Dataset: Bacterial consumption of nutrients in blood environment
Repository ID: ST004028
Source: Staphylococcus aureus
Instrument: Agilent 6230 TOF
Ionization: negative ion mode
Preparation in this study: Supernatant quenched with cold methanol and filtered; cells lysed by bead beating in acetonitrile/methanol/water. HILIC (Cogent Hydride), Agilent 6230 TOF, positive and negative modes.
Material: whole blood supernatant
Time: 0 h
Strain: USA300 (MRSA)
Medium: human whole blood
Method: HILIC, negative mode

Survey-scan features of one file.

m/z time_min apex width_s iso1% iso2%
180.057 1.76 7.4e4 17 - -
375.113 1.76 5.0e4 15 - -
235.047 1.77 6.5e5 7 12 38
262.066 1.77 2.8e5 5 17 -
511.246 1.77 2.6e5 7 29 -
383.095 1.77 2.5e5 15 - -
525.262 1.77 2.0e5 8 33 -
135.969 1.77 1.7e5 140 - -
367.102 1.77 1.6e5 9 20 -
297.048 1.77 1.5e5 9 - -
497.233 1.77 1.0e5 6 36 -
539.276 1.77 7.6e4 7 33 -
513.232 1.77 7.3e4 8 40 -
230.014 1.77 5.7e4 6 - -
199.038 1.79 2.3e6 5 8 35
134.893 1.79 9.1e5 12 12 38
226.055 1.79 4.6e5 6 - -
132.949 1.79 4.1e5 5 - -
479.199 1.79 1.5e5 12 28 -
363.079 1.79 1.5e5 19 - -
264.996 1.79 1.4e5 15 9 -
168.980 1.79 1.4e5 27 - -
311.063 1.79 7.3e4 8 - -
465.181 1.79 6.2e4 12 - -
391.129 1.79 5.8e4 7 - -
159.969 1.81 1.9e5 8 - -
493.221 1.81 1.7e5 16 32 -
175.980 1.81 8.1e4 8 - -
362.973 1.81 7.0e4 14 - -
774.330 1.81 6.5e4 14 45 -
157.022 1.81 6.0e4 5 - -
429.162 1.81 4.2e4 7 - -
191.018 1.82 2.8e6 31 7 2
242.050 1.82 7.2e5 8 - -
195.049 1.82 6.5e5 13 8 -
265.054 1.82 1.8e5 9 11 -
507.237 1.82 1.6e5 23 30 -
397.110 1.82 1.6e5 8 - -
640.324 1.82 1.4e5 9 38 -
654.339 1.82 1.1e5 10 - -
521.244 1.82 1.1e5 21 - -
149.008 1.82 8.9e4 23 - -
182.041 1.82 8.8e4 9 - -
292.077 1.82 7.3e4 6 - -
267.060 1.82 7.2e4 6 - -
535.248 1.82 5.1e4 22 - -
668.350 1.82 4.5e4 10 - -
426.122 1.84 1.2e5 8 - -
626.308 1.84 8.1e4 11 45 -
569.281 1.84 7.3e4 8 - -
425.138 1.84 6.6e4 7 - -
215.033 1.86 3.9e6 17 7 35
229.081 1.86 3.5e5 8 12 -
293.035 1.86 2.1e5 22 - -
555.271 1.86 2.0e5 14 35 -
341.070 1.86 1.2e5 7 17 14
459.167 1.86 8.2e4 5 - -
1055.892 1.86 8.0e4 135 - -
327.058 1.87 5.3e5 10 13 -
209.029 1.87 2.4e5 25 9 -
445.158 1.87 1.9e5 7 22 8
412.111 1.87 5.9e4 10 31 -
290.086 1.87 5.8e4 14 - -
110.990 1.87 5.6e4 6 - -
283.035 1.87 5.4e4 5 - -
333.058 1.89 1.0e5 10 - -
425.036 1.89 6.5e4 10 - -
456.107 1.89 4.6e4 9 - -
453.197 1.91 3.8e5 9 24 -
541.257 1.91 3.3e5 17 34 -
565.193 1.91 9.4e4 9 - -
669.276 1.91 9.2e4 5 - -
1065.925 1.91 5.2e4 7 39 -
551.175 1.92 9.6e5 8 25 6
395.129 1.92 4.2e5 10 20 -
431.141 1.92 3.2e5 7 20 7
388.067 1.92 8.5e4 13 - -
411.124 1.92 7.9e4 8 - -
308.096 1.92 5.4e4 22 - -
671.135 1.92 4.7e4 11 - -
313.043 1.94 1.4e6 9 11 3
442.087 1.94 7.6e4 11 - -
649.155 1.94 5.6e4 9 27 -
529.120 1.94 5.1e4 8 - -
524.179 1.94 4.4e4 20 - -
491.231 1.96 1.1e6 27 27 -
505.246 1.96 9.0e5 26 30 -
477.215 1.96 4.6e5 27 26 -
411.020 1.96 4.6e5 8 - -
527.241 1.96 3.6e5 14 32 12
519.261 1.96 3.1e5 26 31 -
216.039 1.96 2.6e5 9 - -
513.223 1.96 1.4e5 11 35 -
110.986 1.96 8.2e4 25 - -
307.018 1.96 7.4e4 6 - -
412.028 1.96 5.2e4 6 - -
242.051 1.97 7.3e5 9 - -
311.167 1.99 9.3e5 28 21 10
325.183 1.99 7.8e5 28 21 8
297.151 1.99 3.6e5 29 20 7
339.198 1.99 2.7e5 27 24 9
187.032 1.99 8.4e4 5 - -
207.012 1.99 7.5e4 31 - -
173.982 1.99 4.4e4 8 - -
199.036 2.01 1.5e6 6 8 36
226.055 2.01 4.5e5 6 - -
132.947 2.01 3.5e5 7 - -
159.968 2.01 2.6e5 8 5 5
124.986 2.01 1.2e5 8 - -
175.980 2.01 1.0e5 8 - -
133.990 2.01 6.9e4 36 - -
231.930 2.02 7.9e4 108 19 -
438.031 2.02 7.1e4 11 - -
614.217 2.02 4.7e4 6 - -
667.333 2.04 5.9e4 21 42 -
340.054 2.06 1.5e5 12 - -
210.963 2.06 7.9e4 25 - -
681.350 2.06 5.9e4 22 39 -
412.881 2.09 9.4e4 18 - -
554.251 2.09 6.7e4 20 - -
819.424 2.09 6.6e4 10 - -
568.267 2.11 1.3e5 16 37 -
483.120 2.11 1.0e5 11 - -
314.904 2.11 6.8e4 18 - -
467.154 2.11 6.2e4 22 24 -
612.292 2.11 4.9e4 28 - -
256.091 2.12 1.1e5 8 - -
582.283 2.12 1.0e5 13 41 -
398.097 2.12 5.3e4 19 22 -
598.278 2.12 4.7e4 27 42 -
532.255 2.12 4.6e4 16 - -
354.070 2.14 5.5e5 9 15 4
753.234 2.14 1.5e5 22 35 10
406.074 2.14 1.2e5 24 - -
384.082 2.14 6.4e4 22 - -
277.032 2.16 1.1e6 10 8 -
279.043 2.16 8.7e4 8 - -
194.945 2.17 1.4e6 13 - -
225.059 2.17 2.1e5 13 10 -
507.251 2.17 1.3e5 9 27 -
78.958 2.17 1.2e5 24 - -
523.185 2.17 6.7e4 20 - -
176.936 2.17 5.0e4 22 - -
396.993 2.17 4.8e4 10 - -
292.922 2.19 1.2e6 15 - -
96.968 2.19 5.9e5 25 - -
409.144 2.19 5.8e5 10 21 8
208.960 2.19 2.1e5 23 - -
592.237 2.19 1.6e5 8 29 -
306.938 2.19 9.9e4 9 - -
196.894 2.19 8.5e4 24 - -
414.091 2.19 6.7e4 22 - -
693.250 2.19 6.6e4 9 36 -
479.217 2.19 5.9e4 22 29 -
421.006 2.19 5.5e4 19 - -
115.919 2.19 4.8e4 122 - -
390.895 2.19 4.6e4 15 - -
396.127 2.19 4.4e4 14 - -
423.159 2.21 5.1e5 10 23 -
437.175 2.21 2.1e5 10 25 -
1065.924 2.21 8.8e4 123 34 12
494.238 2.21 5.9e4 6 - -
620.273 2.24 4.9e4 25 42 -
417.937 2.27 5.6e4 6 - -
221.983 2.31 3.0e5 13 - -
444.975 2.31 7.6e4 13 10 13
249.019 2.36 4.0e5 9 8 10
346.998 2.36 6.3e4 10 8 14
597.027 2.36 5.4e4 8 16 23
499.051 2.36 5.3e4 7 17 22
124.006 2.37 6.8e5 12 - -
472.012 2.37 1.3e5 9 11 16
466.122 2.39 5.4e5 11 19 10
591.137 2.39 1.3e5 9 19 14
381.107 2.41 7.5e4 10 17 -
439.085 2.46 1.6e5 19 16 -
537.062 2.46 8.3e4 20 15 -
507.259 2.46 5.1e4 9 32 -
292.068 2.46 4.8e4 12 - -
256.087 2.46 4.3e4 7 - -
217.045 2.49 8.3e4 8 10 40
493.244 2.49 6.3e4 9 30 -
124.986 2.51 1.3e5 11 - -
292.922 2.51 8.3e4 10 - -
132.945 2.52 4.2e5 15 - -
495.301 2.54 5.7e4 11 - -
346.998 2.64 4.3e4 12 12 15
472.012 2.66 1.0e5 10 13 18
251.019 2.66 5.1e4 10 - -
597.027 2.66 5.0e4 9 16 24
271.003 2.66 4.7e4 14 - -
124.006 2.67 8.0e5 12 - -
249.019 2.67 4.8e5 10 - -
499.050 2.67 7.9e4 8 16 20
126.003 2.67 4.3e4 13 - -
591.137 2.71 1.4e5 10 23 15
466.123 2.72 8.4e5 11 18 10
613.119 2.74 4.3e4 11 22 17
387.113 2.77 1.0e5 15 16 -
377.084 2.79 5.6e5 14 16 39
